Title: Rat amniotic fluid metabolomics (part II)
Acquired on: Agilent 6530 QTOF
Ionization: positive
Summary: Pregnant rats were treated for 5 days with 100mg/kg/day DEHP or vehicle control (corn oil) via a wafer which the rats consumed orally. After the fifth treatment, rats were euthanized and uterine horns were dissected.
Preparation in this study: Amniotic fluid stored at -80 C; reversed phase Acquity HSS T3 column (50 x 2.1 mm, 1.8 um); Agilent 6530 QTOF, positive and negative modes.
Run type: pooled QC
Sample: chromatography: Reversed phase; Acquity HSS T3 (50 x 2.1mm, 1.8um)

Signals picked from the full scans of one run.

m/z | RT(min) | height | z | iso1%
757.399 | 6.60 | 1.0e4 | 1 | 40
369.132 | 6.60 | 5.7e3 | 1 | 24
139.112 | 6.62 | 5.9e3 | - | -
742.352 | 6.63 | 7.2e3 | 1 | 36
390.659 | 6.64 | 7.1e3 | 2 | 46
340.198 | 6.65 | 7.6e3 | 3 | 60
243.134 | 6.66 | 4.1e3 | 1 | 18
183.064 | 6.72 | 4.9e3 | 1 | 10
366.207 | 6.78 | 3.0e4 | 2 | 40
312.122 | 6.80 | 2.5e4 | 1 | 20
796.369 | 6.81 | 5.2e3 | 2 | 93
255.128 | 6.87 | 6.7e3 | - | -
362.213 | 6.89 | 1.1e4 | 2 | 38
396.893 | 6.92 | 8.9e3 | 3 | 73
363.164 | 6.93 | 1.2e4 | 1 | 16
298.168 | 6.93 | 5.0e3 | 2 | 34
500.594 | 6.94 | 7.2e3 | 3 | 81
448.233 | 6.96 | 3.9e3 | 3 | 68
385.246 | 6.98 | 1.5e4 | 1 | 23
260.186 | 7.02 | 2.1e4 | 1 | 17
365.515 | 7.03 | 4.7e3 | - | -
344.229 | 7.03 | 4.7e3 | - | -
528.793 | 7.04 | 1.6e4 | 2 | 59
327.202 | 7.04 | 8.6e3 | 1 | 14
297.139 | 7.06 | 4.8e3 | 1 | 25
698.851 | 7.13 | 4.5e3 | 2 | 72
500.595 | 7.22 | 1.3e4 | 3 | 84
375.699 | 7.22 | 8.3e3 | 2 | 39
375.949 | 7.22 | 6.2e3 | 2 | 24
215.126 | 7.28 | 7.3e3 | - | -
404.863 | 7.31 | 6.6e3 | 3 | 65
402.857 | 7.31 | 4.3e3 | 3 | 88
595.799 | 7.32 | 4.0e3 | 2 | 59
397.536 | 7.32 | 3.9e3 | 3 | 80
629.629 | 7.33 | 8.0e3 | 3 | 110
283.008 | 7.37 | 7.3e3 | 1 | 14
228.065 | 7.39 | 6.3e3 | 1 | 24
206.082 | 7.40 | 1.1e4 | 1 | 18
385.927 | 7.40 | 4.9e3 | 2 | 25
513.901 | 7.40 | 4.3e3 | 3 | 76
